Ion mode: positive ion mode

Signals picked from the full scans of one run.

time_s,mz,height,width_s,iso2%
527,111.988,1.8e1,7,-
527,169.982,1.4e1,3,-
528,139.994,2.5e1,10,-
528,145.954,1.1e1,4,-
529,112.962,1.2e1,7,-
530,169.988,1.7e1,3,-
530,102.094,1.9e1,15,-
531,112.520,9.7e0,9,-
532,184.989,1.3e1,7,-
533,117.964,1.1e1,5,-
533,182.992,2.5e1,4,-
534,102.097,2.3e1,5,-
536,169.983,1.5e1,6,-
538,185.990,1.6e1,7,-
539,139.971,1.3e1,4,-
539,182.990,3.1e1,12,-
540,267.129,5.8e1,3,-
540,390.197,1.1e1,4,-
540,127.045,9.1e0,4,-
540,790.384,4.9e1,7,-
540,369.175,2.3e1,3,-
540,147.066,1.4e1,5,-
541,791.399,2.5e1,7,-
541,796.332,1.3e1,3,-
541,186.966,3.7e1,5,-
541,154.999,2.9e1,3,-
542,281.109,2.5e1,5,-
542,100.512,2.1e1,24,-
542,143.960,1.6e1,3,-
542,112.964,1.4e1,12,-
542,111.524,1.4e1,17,-
542,267.133,5.4e1,8,-
542,425.143,2.8e1,6,-
542,323.046,1.0e1,5,-
543,487.119,1.6e1,4,-
543,101.075,9.1e0,8,-
544,268.137,1.3e1,5,-
544,114.972,9.1e0,4,-
545,433.254,4.3e1,9,-
545,155.005,3.6e1,4,-
545,369.180,2.0e1,13,-
546,201.013,2.9e1,12,-
546,158.010,1.3e1,6,-
546,112.522,1.2e1,4,-
547,186.965,3.2e1,3,-
548,488.265,1.4e1,4,-
548,267.136,3.4e1,8,-
549,111.985,1.6e1,3,-
549,147.071,1.5e1,5,-
549,143.966,2.2e1,3,-
549,288.295,1.4e1,5,-
551,419.240,3.5e1,4,-
551,139.995,2.2e1,4,-
552,130.973,3.8e1,18,-
552,487.114,1.7e1,6,-
552,102.097,1.6e1,4,-
553,184.987,1.8e1,10,-
553,281.114,2.4e1,6,-
553,158.012,1.2e1,9,-
554,111.991,1.7e1,5,-
554,275.207,1.3e1,3,-
554,140.963,1.0e1,2,-
554,486.106,2.7e1,3,-
554,488.282,2.0e1,6,-
554,366.040,1.2e1,5,-
554,101.071,9.1e0,5,-
555,474.260,4.9e1,7,-
555,182.989,3.3e1,10,-
555,110.023,2.5e1,3,-
555,410.179,2.8e1,3,-
556,130.971,3.2e1,13,-
556,425.152,1.8e1,5,-
556,111.986,1.7e1,3,-
556,112.523,1.1e1,7,-
558,110.021,2.8e1,6,-
559,186.966,3.6e1,11,-
559,117.964,9.1e0,7,-
560,100.515,2.2e1,5,-
560,100.015,9.1e0,5,-
561,184.991,1.8e1,8,-
561,159.972,1.6e1,9,-
561,143.969,1.3e1,8,-
563,115.967,1.5e1,4,-
563,159.977,9.1e0,5,-
564,155.003,3.2e1,5,-
564,201.015,2.6e1,4,-
564,100.512,2.5e1,34,-
565,111.525,1.5e1,8,-
565,418.249,9.1e0,3,-
565,139.996,2.1e1,9,-
565,143.962,1.7e1,6,-
565,114.978,1.3e1,3,-
566,113.016,9.1e0,5,-
568,113.021,1.0e1,12,-
569,128.957,3.5e1,8,-
569,186.966,3.1e1,6,-
569,201.018,2.2e1,4,-
570,159.975,1.1e1,8,-
571,112.518,9.1e0,10,-
571,141.000,1.2e1,4,-
